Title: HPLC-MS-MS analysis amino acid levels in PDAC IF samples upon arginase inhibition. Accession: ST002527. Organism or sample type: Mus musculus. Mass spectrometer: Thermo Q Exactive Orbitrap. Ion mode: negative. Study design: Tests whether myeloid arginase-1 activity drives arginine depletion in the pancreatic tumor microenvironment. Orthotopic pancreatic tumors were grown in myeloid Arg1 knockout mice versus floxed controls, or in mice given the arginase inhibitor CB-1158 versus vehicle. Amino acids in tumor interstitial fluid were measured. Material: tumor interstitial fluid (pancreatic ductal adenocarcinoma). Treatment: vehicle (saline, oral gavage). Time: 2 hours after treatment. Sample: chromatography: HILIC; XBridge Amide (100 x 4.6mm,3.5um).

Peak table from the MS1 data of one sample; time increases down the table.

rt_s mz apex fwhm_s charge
404 203.0232 1.1e5 36 -
404 233.0081 1.1e5 4 -
404 136.0284 1.0e5 10 -
404 93.0458 9.1e4 10 -
404 196.0286 7.6e4 11 -
404 192.9898 7.1e4 6 -
404 171.0277 6.5e4 20 -
404 190.0511 5.4e4 6 -
404 120.9965 4.6e4 7 -
404 321.1476 4.6e4 13 -
404 236.9712 4.0e4 62 -
404 97.0407 2.2e4 13 -
405 187.0016 5.1e4 19 -
407 96.9697 7.6e5 7 -
407 135.8949 7.6e5 6 -
407 132.9465 5.4e5 23 -
407 132.8680 3.6e5 9 -
407 132.9003 3.3e5 6 -
407 173.0053 3.2e5 10 -
407 98.9668 2.3e5 6 -
407 137.8920 2.1e5 6 -
407 165.0195 1.6e5 7 -
407 258.9919 1.4e5 7 -
407 119.9470 8.2e4 9 -
407 273.0076 7.3e4 9 -
407 192.0337 6.4e4 14 -
407 86.0000 6.3e4 23 -
407 142.9941 6.1e4 7 -
407 198.9758 4.2e4 16 -
407 222.0772 3.7e4 7 -
407 140.9981 2.9e4 14 -
407 241.2171 2.7e4 7 -
407 105.0015 2.3e4 9 -
408 145.0143 5.7e5 9 -
408 192.9587 4.7e5 12 -
408 165.8375 4.6e5 6 -
408 163.8405 4.2e5 7 -
408 160.8421 3.0e5 7 -
408 118.9696 2.8e5 15 -
408 157.9084 2.4e5 6 -
408 171.0082 2.3e5 9 -
408 162.8393 2.2e5 7 -
408 245.0069 1.3e5 9 -
408 167.8343 1.2e5 6 -
408 213.0172 1.1e5 9 -
408 257.8192 1.1e5 4 -
408 255.8222 9.8e4 4 -
408 150.8867 8.7e4 6 -
408 110.0248 8.2e4 50 -
408 166.8608 7.8e4 7 -
408 152.8838 7.7e4 6 -
408 161.0821 4.6e4 10 -
408 167.0351 4.4e4 10 -
408 161.0094 4.2e4 10 -
408 154.8691 3.5e4 6 -
408 178.9785 2.8e4 31 -
408 121.9441 2.7e4 7 -
408 125.0435 2.6e4 17 -
410 162.8426 5.4e5 6 -
410 164.8397 5.1e5 6 -
410 210.9318 4.1e5 9 -
410 132.8865 3.7e5 9 1
410 155.9113 2.9e5 6 -
410 166.8357 2.2e5 6 -
410 281.0544 2.2e5 7 -
410 152.9367 1.4e5 11 -
410 194.9557 1.4e5 12 -
410 220.9711 1.3e5 9 -
410 194.9060 1.1e5 6 -
410 154.9339 1.1e5 12 -
410 184.8318 1.1e5 6 -
410 209.9343 1.0e5 10 -
410 182.8346 1.0e5 6 -
410 168.8579 9.0e4 6 -
410 283.0519 8.0e4 4 -
410 286.9121 7.8e4 10 -
410 214.9967 6.3e4 9 -
410 215.0149 5.4e4 19 -
410 154.0577 4.8e4 64 -
410 244.0229 4.5e4 10 -
410 180.8598 4.5e4 12 -
410 172.9083 3.4e4 19 -
410 180.0339 3.3e4 8 -
410 60.0200 3.0e4 6 -
411 144.8698 6.5e5 14 -
411 146.8668 5.3e5 14 -
411 168.9143 3.9e5 15 -
411 170.9114 2.5e5 12 -
411 148.8638 1.8e5 12 -
411 176.9812 7.5e4 13 -
411 151.0071 7.2e4 9 -
411 162.0232 5.7e4 9 -
411 312.9086 5.0e4 8 -
411 211.9314 3.1e4 6 -
411 252.9787 2.1e4 15 -
413 156.9311 2.5e4 17 -
413 331.2647 2.5e4 8 -
413 186.0258 2.2e4 8 -
413 305.2488 1.9e4 8 -
413 232.9792 1.7e4 8 -
414 86.0252 2.9e5 11 -
414 152.0024 7.5e4 12 -
414 239.1653 4.0e4 17 -
414 165.0558 3.0e4 13 -
414 241.1809 2.9e4 11 -
414 213.1497 2.4e4 14 -
419 262.0600 5.9e4 11 -
419 148.0074 5.5e4 11 -
419 320.2447 2.4e4 8 -
419 126.0040 2.3e4 6 -
419 216.9055 2.2e4 13 -
420 142.9730 4.7e5 9 -
420 140.9760 4.6e5 11 -
420 89.9697 2.1e5 11 -
420 123.9494 1.3e5 9 -
420 125.9465 1.1e5 9 -
420 106.9227 7.0e4 9 -
420 328.4845 5.4e4 8 -
420 329.4829 5.0e4 9 -
420 248.9794 3.3e4 8 -
420 199.9702 3.3e4 8 -
420 128.0282 3.3e4 6 -
420 91.9668 3.1e4 9 -
420 356.9833 2.8e4 6 -
420 462.9898 2.7e4 8 -
420 302.9815 2.1e4 6 -
420 80.9172 1.9e4 13 -
420 246.9823 1.8e4 8 -
420 366.2504 1.6e4 9 -
422 87.9730 3.4e5 9 -
422 195.9762 2.5e5 9 -
422 193.9791 1.9e5 9 -
422 144.9700 1.5e5 9 -
422 197.9733 1.2e5 9 -
422 74.9403 1.1e5 14 -
422 330.4817 5.7e4 8 -
422 108.9198 5.6e4 9 -
422 291.2095 4.5e4 11 -
422 128.0748 4.3e4 8 -
422 301.9829 4.2e4 9 -
422 303.9797 3.4e4 6 -
422 315.2101 3.0e4 11 -
422 127.9436 3.0e4 11 -
422 367.2434 2.9e4 11 -
422 250.9762 2.8e4 6 -
422 331.4801 2.8e4 9 -
422 327.4862 2.4e4 6 -
422 110.9168 1.9e4 8 -
424 393.2782 4.9e5 18 1
424 164.0122 4.3e5 11 -
424 166.0091 1.6e5 9 -
424 128.0404 1.6e5 11 -
424 128.0393 1.5e5 8 -
424 83.0506 1.2e5 14 -
424 319.2412 1.2e5 12 -
424 169.0290 1.1e5 8 -
424 121.0328 6.5e4 8 -
424 112.9993 6.3e4 9 -
424 339.2099 6.2e4 12 -
424 197.0222 5.1e4 12 -
424 181.0274 4.8e4 6 -
424 163.0402 4.3e4 16 -
424 110.9855 3.8e4 8 -
424 133.0573 3.8e4 8 -
424 128.0183 3.6e4 9 -
424 321.2381 3.5e4 9 -
424 152.0120 3.4e4 6 -
424 363.2099 2.8e4 11 -
424 61.9898 2.4e4 8 -
424 118.0419 1.5e4 11 -
425 131.0350 5.5e5 14 1
425 102.0196 3.7e5 22 -
425 131.0455 2.7e5 17 -
425 132.0488 1.8e5 23 -
425 159.0663 1.6e5 29 -
425 143.0351 1.2e5 15 -
425 129.0324 1.2e5 11 -
425 192.0667 8.6e4 12 -
425 128.0418 5.3e4 12 -
425 258.9207 4.4e4 6 -
425 276.9316 4.3e4 17 -
425 253.0848 4.1e4 11 -
427 114.0309 6.2e5 4 -
427 144.0666 5.6e5 42 -
427 130.9574 5.5e5 23 -
427 195.0104 4.4e5 6 -
427 147.0662 3.3e5 7 -
427 187.0198 3.3e5 6 -
427 187.0976 3.1e5 14 -
427 112.9880 3.0e5 6 -
427 88.0043 3.0e5 25 -
427 139.9847 2.9e5 4 -
427 96.9220 2.9e5 7 -
427 231.0449 2.6e5 6 -
427 172.9581 2.6e5 4 -
427 252.9415 1.8e5 6 -
427 158.0340 1.8e5 4 -
427 132.9544 1.8e5 34 -
427 115.0037 1.7e5 9 -
427 97.0042 1.7e5 4 -
427 163.0249 1.6e5 6 -
427 233.0302 1.2e5 4 -
427 261.0075 1.1e5 4 -
427 140.0103 1.0e5 4 -
427 365.2469 8.8e4 17 -
427 168.8321 7.0e4 4 -
427 171.0665 6.0e4 8 -
427 140.0353 5.4e4 8 -
428 116.9725 7.4e5 7 -
428 305.0474 7.0e5 4 -
428 163.8404 6.8e5 4 -
428 115.0207 6.7e5 4 -
428 223.0090 6.6e5 15 -
428 226.0124 6.5e5 9 -
428 165.8375 5.4e5 4 -
428 250.9815 5.3e5 6 -
428 217.0031 5.3e5 7 -
428 145.0143 4.3e5 9 -
428 132.9465 4.2e5 7 -
428 111.0087 4.1e5 7 -
428 160.8422 4.1e5 6 -
428 148.9912 4.0e5 6 -
428 220.9710 3.9e5 6 -
428 209.9343 3.4e5 4 -
428 175.0014 3.4e5 9 -
428 162.8392 3.3e5 4 -
428 239.0593 3.2e5 6 -
428 190.0358 3.2e5 6 -
428 222.9685 3.0e5 7 -
428 85.0300 2.9e5 4 -
428 223.0163 2.8e5 14 -
428 118.0543 2.7e5 15 -
428 112.8961 2.7e5 23 -
428 210.0756 2.6e5 6 -
428 178.0511 2.1e5 12 -
428 82.9545 1.9e5 4 -
428 167.8344 1.9e5 4 -
428 286.9119 1.9e5 4 -
428 230.9970 1.8e5 9 -
428 244.0231 1.7e5 4 -
428 132.0127 1.6e5 4 -
428 130.0147 1.5e5 6 -
428 120.0700 1.3e5 4 -
428 241.0566 1.2e5 6 -
428 241.0305 1.1e5 6 -
428 201.0258 1.1e5 6 -
428 183.0065 9.2e4 6 -
428 133.0143 8.2e4 12 -
428 253.2172 7.5e4 4 -
430 173.0957 7.0e5 8 -
430 155.0018 6.0e5 10 -
430 190.0722 5.5e5 7 -
430 135.8949 4.2e5 10 -
430 188.9998 3.9e5 10 -
430 247.0135 3.8e5 13 -
430 206.0458 3.4e5 7 -
430 252.9795 3.0e5 13 -
430 156.0667 2.3e5 18 -
430 228.0094 1.9e5 14 -
430 179.0382 1.4e5 6 -
430 123.9022 1.3e5 4 -
430 137.8918 1.3e5 6 -
431 172.0981 2.2e5 26 -
432 164.9542 7.5e5 13 -
432 88.6348 6.0e5 8 -
432 89.4172 5.5e5 13 -
432 187.0332 4.9e5 14 -
432 191.0381 2.0e5 13 -
432 187.1106 1.6e5 14 -
432 214.0217 1.5e5 8 -
434 89.4160 7.1e5 13 -
434 88.6356 7.1e5 14 -
434 222.0115 5.7e5 15 -
434 307.0349 4.5e5 10 -
434 277.0241 4.2e5 13 -
434 263.0592 3.6e5 8 -
434 88.6337 2.3e5 16 -
434 186.9476 1.6e5 14 -
434 187.0722 1.2e5 14 -
434 187.0128 8.7e4 11 -
435 88.7103 3.2e5 10 -
435 185.0125 2.7e5 14 -
435 187.1357 1.7e5 16 -
435 186.9720 1.7e5 14 -
435 228.9998 1.4e5 20 -
437 72.9932 1.3e5 16 -
438 155.0100 4.5e5 10 -
438 89.4179 3.8e5 18 -
438 201.0576 3.7e5 16 -
438 331.1166 2.7e5 8 -
438 288.9860 2.5e5 13 -
438 114.0244 2.2e5 20 -
439 80.9752 7.7e5 13 -
439 146.0460 4.1e5 11 -
439 269.0546 3.3e5 11 -
439 104.0434 2.8e5 25 -
439 98.0246 2.2e5 33 -
439 302.0554 2.0e5 4 -
439 231.0454 1.9e5 10 -
439 134.0472 1.6e5 23 -
439 286.9119 1.5e5 14 -
439 235.0452 1.3e5 10 -
439 172.0619 1.3e5 6 -
439 161.0263 1.1e5 8 -
439 211.0085 1.1e5 13 -
441 172.9859 7.1e5 14 -
441 163.0612 2.4e5 53 -
441 254.0156 1.2e5 14 -
441 127.0150 1.2e5 33 -
442 128.9596 5.2e5 16 -
442 135.0271 4.5e5 14 -
442 229.0485 4.2e5 11 -
442 92.0343 2.7e5 7 -
442 242.0783 2.5e5 10 -
442 188.9719 2.4e5 10 -
442 232.9981 1.9e5 11 -
442 243.9679 1.4e5 10 -
442 248.9734 1.3e5 8 -
442 271.0517 1.1e5 9 -
442 165.0227 1.0e5 7 -
442 192.9980 9.3e4 11 -
444 82.9722 2.7e5 14 -
444 225.0617 6.7e4 11 -
444 402.0065 6.3e4 14 -
445 215.0328 2.2e5 9 -
445 130.0822 1.8e5 10 -
445 157.0507 8.2e4 30 -
445 174.0125 6.2e4 26 -
445 130.0324 5.9e4 14 -
445 137.0607 5.6e4 11 -
446 201.1133 2.1e5 11 -
446 102.9567 2.1e5 14 -
446 149.0453 1.9e5 11 -
446 118.9307 1.6e5 10 -
446 221.0660 1.5e5 8 -
446 205.0919 1.4e5 10 -
446 228.0642 1.2e5 11 -
446 305.0181 1.1e5 7 -
446 187.0193 1.0e5 19 -
446 198.0749 8.9e4 10 -
446 214.0488 8.7e4 11 -
446 212.0235 6.4e4 9 -
446 192.0666 2.8e4 19 -
448 202.9875 5.8e5 23 -
448 96.9695 5.7e5 25 -
448 185.0223 3.6e5 17 -
448 140.9861 2.3e5 18 -
448 235.0817 2.0e5 9 -
448 98.9666 2.0e5 11 -
448 136.1075 1.5e5 10 -
448 212.0906 1.3e5 10 -
448 209.9893 9.9e4 29 -
448 176.0566 4.2e4 7 -
449 165.0194 6.0e5 10 1
449 92.0343 2.9e5 11 -
449 219.0775 9.0e4 9 -
449 117.0387 4.7e4 22 -
449 135.0980 4.6e4 10 -
449 216.9938 4.5e4 10 -
449 253.0308 4.1e4 17 -
451 263.0410 1.9e5 20 -
451 187.0098 9.4e4 20 -
451 262.9896 8.1e4 9 -
451 231.0361 7.0e4 20 -
451 209.0045 4.8e4 21 -
451 188.0050 4.8e4 19 -
451 176.8435 4.4e4 22 -
452 227.0592 3.0e5 10 -
452 123.9021 2.4e5 33 -
452 310.1144 2.4e5 6 -
452 281.0513 2.1e5 6 -
452 91.0311 1.1e5 10 -
452 220.0827 1.1e5 9 -
452 217.0831 9.2e4 7 -
452 238.0190 8.2e4 12 -
452 126.0309 8.1e4 69 -
452 285.0940 7.8e4 7 -
452 250.0456 7.7e4 10 -
452 112.9880 7.3e4 30 -
452 346.0850 6.2e4 10 -
452 236.0049 5.7e4 11 -
452 295.0857 5.3e4 32 -
452 209.0486 4.2e4 19 -
452 88.0126 3.4e4 13 -
452 178.8427 2.8e4 9 -
453 283.0783 3.0e5 10 -
453 201.0536 2.3e5 12 -
453 212.0163 1.7e5 9 -
453 90.0304 1.5e5 24 -
453 227.9902 1.4e5 9 -
453 130.0926 1.4e5 19 -
453 393.2779 1.2e5 10 -
453 222.0983 1.1e5 14 -
453 222.0448 9.9e4 10 -
453 203.0507 9.4e4 9 -
453 232.0051 9.3e4 7 -
453 147.0663 8.8e4 13 -
453 146.9660 7.8e4 13 -
453 214.0132 7.7e4 7 -
453 221.9762 7.7e4 9 -
